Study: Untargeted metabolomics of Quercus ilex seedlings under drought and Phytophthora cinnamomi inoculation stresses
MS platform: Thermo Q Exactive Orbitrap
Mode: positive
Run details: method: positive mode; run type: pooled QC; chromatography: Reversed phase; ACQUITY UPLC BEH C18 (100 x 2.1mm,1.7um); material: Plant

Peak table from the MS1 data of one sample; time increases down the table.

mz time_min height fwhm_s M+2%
171.1376 3.88 1.5e6 5 -
225.1091 3.88 8.7e5 7 -
317.1015 3.90 1.8e6 6 -
227.1248 3.90 1.5e6 3 -
185.1171 3.90 1.4e6 7 -
187.1325 3.90 1.0e6 5 -
367.1680 3.90 9.4e5 3 -
371.1669 3.90 8.8e5 5 -
373.1826 3.91 2.4e6 7 -
156.1017 3.91 1.8e6 4 -
173.9845 3.92 8.2e6 223 -
179.0335 3.92 2.5e6 4 -
441.1359 3.92 2.2e6 3 -
260.1853 3.92 1.8e6 4 -
225.1481 3.92 1.2e6 4 -
181.0492 3.92 1.0e6 5 -
315.0706 3.94 4.8e6 5 -
429.2088 3.94 3.6e6 3 -
209.1144 3.94 2.1e6 4 -
153.0179 3.94 1.7e6 6 -
288.2165 3.94 1.5e6 4 -
169.0493 3.94 1.2e6 5 -
385.1100 3.94 8.8e5 4 -
477.0995 3.95 2.3e6 5 -
449.1622 3.95 1.6e6 3 -
472.1441 3.95 1.2e6 5 -
388.1593 3.95 1.0e6 4 -
467.1881 3.97 5.9e6 4 -
131.0701 3.97 5.7e6 3 -
462.2326 3.97 3.0e6 4 -
281.1468 3.97 2.3e6 4 -
194.1021 3.97 2.3e6 3 -
177.0754 3.97 2.1e6 3 -
259.1648 3.97 1.8e6 4 -
247.1325 3.97 1.2e6 3 -
427.1951 3.97 1.1e6 3 -
731.1596 3.98 6.5e6 4 10
441.0810 3.98 3.7e6 3 -
404.1333 3.98 1.1e6 3 -
753.1413 3.98 9.0e5 3 -
344.1335 3.99 5.9e6 3 -
125.0387 3.99 3.8e6 159 -
438.1023 3.99 1.9e6 3 -
403.1568 3.99 1.3e6 4 -
451.1223 3.99 1.2e6 5 -
211.1302 4.01 8.9e6 4 -
135.1166 4.01 7.0e6 5 -
185.0806 4.01 6.3e6 3 -
439.1217 4.01 4.2e6 7 -
349.0889 4.01 3.7e6 4 -
581.1646 4.01 3.2e6 3 -
421.1122 4.01 2.2e6 3 -
305.1566 4.01 1.9e6 6 -
347.1331 4.01 1.9e6 3 -
461.1046 4.01 1.6e6 3 -
171.1376 4.01 1.1e6 4 -
165.0544 4.01 9.8e5 5 -
501.1571 4.01 9.6e5 3 -
281.0992 4.02 8.6e6 3 -
259.1173 4.02 2.6e6 3 -
216.0877 4.02 2.0e6 5 -
261.0866 4.02 1.5e6 4 -
317.1015 4.02 1.3e6 4 -
300.2013 4.02 1.2e6 7 -
167.0702 4.02 1.2e6 4 -
283.1747 4.02 9.2e5 8 -
304.1750 4.02 8.9e5 3 -
147.0438 4.03 2.3e6 6 -
474.2172 4.03 1.7e6 3 -
457.1908 4.03 1.2e6 3 -
310.1467 4.03 1.1e6 3 -
309.0964 4.03 8.9e5 4 -
156.1017 4.05 8.3e6 3 -
231.1124 4.05 3.3e6 4 -
521.1832 4.05 1.5e6 4 -
371.1670 4.05 1.1e6 5 -
204.1591 4.06 4.4e6 3 -
193.0858 4.06 3.8e6 3 -
151.1115 4.06 2.7e6 4 -
395.1305 4.06 2.7e6 3 -
403.1017 4.06 2.0e6 4 -
434.1650 4.06 2.0e6 3 -
358.1124 4.06 1.9e6 3 -
390.1750 4.06 1.5e6 3 -
232.1903 4.06 1.5e6 3 -
133.1009 4.06 1.4e6 4 -
649.2115 4.06 1.2e6 7 -
209.0807 4.06 9.5e5 5 -
351.1545 4.07 4.1e6 3 -
209.1144 4.07 3.9e6 4 -
293.0287 4.07 3.9e6 4 -
123.1166 4.07 1.3e6 6 -
391.1568 4.07 1.3e6 4 -
213.1120 4.07 1.2e6 15 -
373.1826 4.07 9.6e5 5 -
181.0858 4.07 9.3e5 4 -
357.1172 4.07 8.7e5 4 -
438.1022 4.09 2.4e6 4 -
731.1594 4.09 2.4e6 4 -
275.0909 4.09 2.0e6 3 -
184.0965 4.09 1.9e6 3 -
93.0697 4.09 1.2e6 4 -
169.0856 4.09 1.1e6 7 -
551.1724 4.09 9.9e5 5 -
221.1168 4.10 1.3e6 4 -
279.1199 4.10 1.1e6 3 -
165.0907 4.12 2.5e6 5 -
225.1229 4.12 2.3e6 4 -
324.1049 4.13 9.4e6 3 -
319.1495 4.13 6.9e6 3 -
185.0777 4.13 5.7e6 3 -
182.0808 4.13 3.3e6 3 -
501.1570 4.13 2.4e6 3 -
140.0703 4.13 2.3e6 3 -
496.2016 4.13 2.0e6 3 -
449.1622 4.13 1.6e6 4 -
347.1806 4.13 1.3e6 3 -
284.1124 4.13 1.2e6 3 -
206.0800 4.13 1.1e6 5 -
227.1275 4.13 9.9e5 4 -
402.0474 4.13 9.1e5 3 -
197.0806 4.14 9.7e6 3 -
219.0624 4.14 3.4e6 3 -
156.1016 4.14 2.1e6 3 -
481.1670 4.14 1.5e6 3 -
476.2117 4.14 1.1e6 3 -
163.0598 4.14 1.0e6 7 -
209.0441 4.14 8.7e5 3 -
325.1250 4.16 1.8e6 3 -
360.1645 4.16 1.2e6 3 -
375.1070 4.16 1.1e6 4 -
365.1199 4.16 9.3e5 3 -
303.1433 4.16 8.9e5 3 -
147.0438 4.17 3.6e6 4 -
340.1962 4.17 2.6e6 3 -
265.1043 4.17 2.4e6 3 -
295.1383 4.17 2.0e6 3 -
243.1224 4.17 1.8e6 3 -
495.1465 4.17 1.5e6 4 -
214.1546 4.17 1.3e6 3 -
395.0629 4.17 8.9e5 3 -
289.0703 4.18 7.4e6 4 -
483.1465 4.18 2.9e6 4 -
365.0991 4.18 2.8e6 4 -
419.1153 4.18 2.7e6 3 -
395.1807 4.18 2.3e6 3 -
309.0964 4.18 1.0e6 4 -
107.0489 4.20 6.8e6 4 -
601.1307 4.20 3.1e6 3 -
385.1463 4.20 1.2e6 4 -
503.2092 4.20 9.8e5 3 -
385.2803 4.21 4.7e6 3 -
405.1361 4.21 4.5e6 4 -
425.0836 4.21 1.2e6 4 -
325.0469 4.21 1.1e6 3 -
372.1436 4.22 5.1e6 6 -
227.1248 4.22 1.8e6 6 -
339.2750 4.22 1.7e6 3 -
359.1692 4.22 1.2e6 3 -
487.2013 4.24 6.2e6 3 -
565.1883 4.24 5.2e6 3 -
363.1432 4.24 4.2e6 3 -
262.2009 4.24 4.1e6 4 -
290.2322 4.24 4.1e6 4 -
163.0751 4.24 3.9e6 4 -
504.2279 4.24 3.8e6 3 -
267.1562 4.24 3.1e6 4 -
131.0490 4.24 2.2e6 4 -
519.2040 4.24 1.8e6 4 -
237.0729 4.24 1.7e6 3 -
560.2329 4.24 1.6e6 3 -
225.0754 4.24 1.5e6 3 -
102.9700 4.24 1.5e6 6 -
393.1534 4.24 1.3e6 3 -
346.1279 4.24 1.3e6 3 -
263.0778 4.24 1.1e6 3 -
193.0861 4.24 1.1e6 3 -
151.0751 4.24 9.0e5 5 -
514.2486 4.24 8.8e5 3 -
449.1621 4.25 2.2e6 4 -
358.1489 4.25 1.6e6 3 -
331.1358 4.25 1.5e6 3 -
387.1279 4.27 3.1e6 3 -
313.0677 4.27 2.2e6 3 -
425.1410 4.27 2.0e6 4 -
404.1546 4.27 2.0e6 3 -
227.0910 4.27 1.8e6 4 -
409.1099 4.27 1.7e6 4 -
193.0830 4.27 1.6e6 3 -
420.1856 4.27 1.6e6 4 -
188.1278 4.27 1.2e6 3 -
312.1648 4.28 5.2e6 3 -
386.1592 4.28 4.3e6 3 -
481.1669 4.28 2.2e6 3 -
391.1569 4.28 2.1e6 4 -
223.0936 4.28 2.0e6 4 -
171.0987 4.28 2.0e6 3 -
411.1256 4.28 1.5e6 4 -
476.2119 4.28 1.3e6 3 -
379.1380 4.28 1.2e6 3 -
387.1620 4.29 6.6e6 4 -
453.1360 4.29 5.1e6 3 -
439.1226 4.29 4.2e6 3 -
225.1481 4.29 3.7e6 5 -
185.1170 4.29 3.7e6 4 -
199.0599 4.29 2.9e6 4 -
309.0964 4.29 1.3e6 6 -
305.1015 4.29 1.3e6 3 -
382.2065 4.29 1.2e6 3 -
209.0807 4.29 1.1e6 7 -
427.1930 4.29 9.1e5 4 -
335.1331 4.31 3.5e6 5 -
565.1883 4.31 3.5e6 4 -
147.0438 4.31 2.7e6 8 -
349.1488 4.31 2.5e6 3 -
145.0856 4.31 2.3e6 5 -
366.2358 4.31 1.4e6 3 -
373.1827 4.31 1.3e6 3 -
129.0908 4.31 1.0e6 4 -
191.0910 4.31 1.0e6 5 -
391.0995 4.31 9.5e5 3 -
363.1433 4.32 2.5e6 4 -
211.0963 4.32 1.2e6 6 -
219.1012 4.32 1.2e6 3 -
165.0544 4.32 1.0e6 6 -
199.0962 4.33 3.3e6 3 -
471.0186 4.33 3.2e6 3 -
473.1046 4.33 2.4e6 3 -
271.0596 4.33 2.3e6 3 -
389.1775 4.33 1.9e6 9 -
179.0699 4.33 1.8e6 7 -
197.0806 4.33 1.7e6 3 -
451.1227 4.33 1.6e6 3 -
102.9700 4.33 1.5e6 9 -
181.0857 4.33 1.5e6 8 -
489.1933 4.33 1.4e6 3 -
405.1360 4.33 1.4e6 4 -
395.0942 4.33 1.2e6 3 -
125.9860 4.33 1.1e6 52 -
365.1337 4.33 1.0e6 2 -
105.0333 4.33 8.9e5 3 -
474.2173 4.35 9.6e6 3 -
403.1568 4.35 8.1e6 4 -
222.0757 4.35 8.0e6 3 -
457.1908 4.35 7.6e6 3 -
209.1144 4.35 5.1e6 8 -
406.1101 4.35 3.5e6 3 -
219.1223 4.35 2.2e6 3 -
439.1803 4.35 2.2e6 3 -
248.0725 4.35 1.5e6 3 -
499.1778 4.35 1.2e6 3 -
401.1548 4.35 1.1e6 3 -
502.2483 4.35 9.7e5 3 -
511.1777 4.36 4.8e6 3 -
193.1221 4.36 3.6e6 4 -
223.1325 4.36 3.1e6 4 -
506.2224 4.36 3.0e6 3 -
205.1220 4.36 2.9e6 4 -
211.1299 4.36 1.7e6 2 -
339.1658 4.36 1.7e6 3 -
444.2066 4.36 1.3e6 5 -
263.1249 4.36 1.1e6 3 -
347.1307 4.37 7.5e6 3 -
424.2533 4.37 6.8e6 3 -
342.1753 4.37 5.9e6 3 -
163.0750 4.37 5.3e6 4 -
203.0675 4.37 4.5e6 3 -
198.1122 4.37 2.6e6 3 -
344.2273 4.37 2.4e6 4 -
227.1248 4.37 2.3e6 3 -
127.0751 4.37 2.2e6 4 -
371.1666 4.37 2.1e6 4 -
227.1637 4.37 2.1e6 3 -
121.1009 4.37 2.0e6 4 -
191.1426 4.37 2.0e6 4 -
339.1069 4.37 1.8e6 3 -
349.1828 4.37 1.8e6 6 -
187.1325 4.37 1.7e6 5 -
346.1854 4.37 1.7e6 3 -
117.0908 4.37 1.4e6 3 -
163.0961 4.37 1.2e6 3 -
175.1478 4.37 1.2e6 3 -
351.1408 4.37 1.1e6 3 -
173.1321 4.37 1.0e6 5 -
363.1064 4.37 8.8e5 4 -
257.1378 4.39 5.7e6 3 -
153.0543 4.39 4.4e6 4 -
275.0909 4.39 4.2e6 3 -
165.0907 4.39 2.9e6 5 -
436.2169 4.39 2.8e6 3 -
437.1433 4.39 1.7e6 3 -
331.1018 4.39 9.9e5 3 -
249.0729 4.40 6.3e6 3 -
223.0937 4.40 5.6e6 4 -
201.1118 4.40 2.7e6 4 -
493.1595 4.40 1.6e6 3 -
516.2278 4.40 1.6e6 3 -
499.2011 4.40 1.5e6 4 -
507.1677 4.40 1.1e6 3 -
169.0856 4.42 3.8e6 4 -
470.3692 4.42 2.2e6 3 -
217.1068 4.42 2.2e6 4 -
322.1732 4.42 2.1e6 3 -
129.0907 4.42 1.6e6 7 -
375.1621 4.42 1.1e6 4 -
235.1171 4.42 1.1e6 3 -
493.2247 4.42 8.9e5 3 -
373.1826 4.43 2.0e6 4 -
233.0780 4.43 1.5e6 3 -
107.0489 4.43 1.4e6 7 -
309.1416 4.43 1.3e6 3 -
593.2008 4.43 9.6e5 3 -
225.1092 4.44 2.8e6 4 -
171.1013 4.44 2.6e6 4 -
307.1383 4.44 2.3e6 3 -
329.1209 4.44 2.2e6 5 -
289.1277 4.44 2.1e6 3 -
258.1332 4.44 1.8e6 4 -
175.0750 4.44 1.6e6 3 -
211.0963 4.44 1.4e6 6 -
323.1096 4.44 1.1e6 3 -
251.0885 4.44 9.4e5 3 -
263.0886 4.44 9.3e5 3 -
137.0595 4.46 6.6e6 5 -
147.0438 4.46 3.7e6 4 -
408.1282 4.46 2.9e6 8 -
339.1069 4.46 2.0e6 3 -
438.1023 4.46 1.8e6 3 -
419.1517 4.46 1.6e6 6 -
499.1777 4.46 1.2e6 5 -
355.1018 4.46 1.1e6 3 -
227.1249 4.47 4.2e6 3 -
425.1411 4.47 2.9e6 3 -
169.0493 4.47 2.5e6 4 -
420.1857 4.47 2.5e6 3 -
293.1467 4.47 2.1e6 6 -
402.2115 4.47 1.8e6 3 -
511.1778 4.47 1.8e6 4 -
195.1014 4.47 1.8e6 4 -
295.0784 4.47 1.3e6 3 -
271.1648 4.47 1.2e6 5 -
503.2089 4.47 1.2e6 4 -
177.0908 4.47 1.1e6 3 -
325.1729 4.47 9.9e5 5 -
467.1515 4.48 4.0e6 4 -
515.1863 4.48 2.9e6 3 -
411.1255 4.48 2.3e6 4 -
211.1301 4.48 2.2e6 4 -
445.1695 4.48 1.3e6 3 -
547.1412 4.48 1.0e6 3 -
121.0646 4.48 9.7e5 5 -
427.1930 4.50 1.2e6 3 -
171.1376 4.50 1.1e6 4 -
522.1966 4.50 1.1e6 4 -
409.1110 4.50 1.0e6 3 -
366.2116 4.50 8.7e5 7 -
371.1665 4.51 5.9e6 4 -
193.0857 4.51 5.5e6 6 -
305.0652 4.51 1.7e6 3 -
405.1361 4.51 1.5e6 4 -
325.1389 4.51 1.3e6 3 -
161.0594 4.51 1.0e6 6 -
505.2248 4.51 9.2e5 3 -
370.1702 4.53 7.5e6 3 -
249.1117 4.53 6.0e6 3 -
335.1331 4.53 3.9e6 4 -
145.0856 4.53 2.6e6 4 -
349.1487 4.53 2.1e6 3 -
398.2014 4.53 2.0e6 3 -
600.2641 4.53 1.9e6 3 -
363.1432 4.53 1.8e6 3 -
565.1882 4.53 1.8e6 3 -
605.2194 4.53 1.7e6 3 -
191.0911 4.53 1.1e6 4 -
374.1594 4.53 1.0e6 3 -
267.1222 4.53 9.6e5 3 -
189.1271 4.54 3.0e6 3 -
197.1171 4.54 2.9e6 3 -
409.1826 4.54 2.6e6 3 -
233.0103 4.54 1.5e6 4 -
391.1381 4.54 1.3e6 7 -
155.0675 4.54 1.1e6 3 -
404.2272 4.54 1.1e6 3 -
217.0380 4.54 1.1e6 5 -
271.1164 4.54 9.8e5 4 -
471.2065 4.55 7.6e6 4 -
521.1833 4.55 4.8e6 4 -
389.1776 4.55 4.3e6 4 -
563.1540 4.55 2.1e6 3 -
392.1909 4.55 1.8e6 3 -
397.1463 4.55 1.5e6 4 -
207.0987 4.55 1.3e6 4 -
488.2331 4.55 1.3e6 4 -
405.1726 4.55 1.0e6 8 -
255.0802 4.55 9.5e5 3 -
153.1271 4.58 8.1e6 4 -
211.1301 4.58 5.0e6 3 -
229.1795 4.58 2.1e6 4 -
362.2408 4.58 1.8e6 3 -
340.2590 4.58 1.5e6 3 -
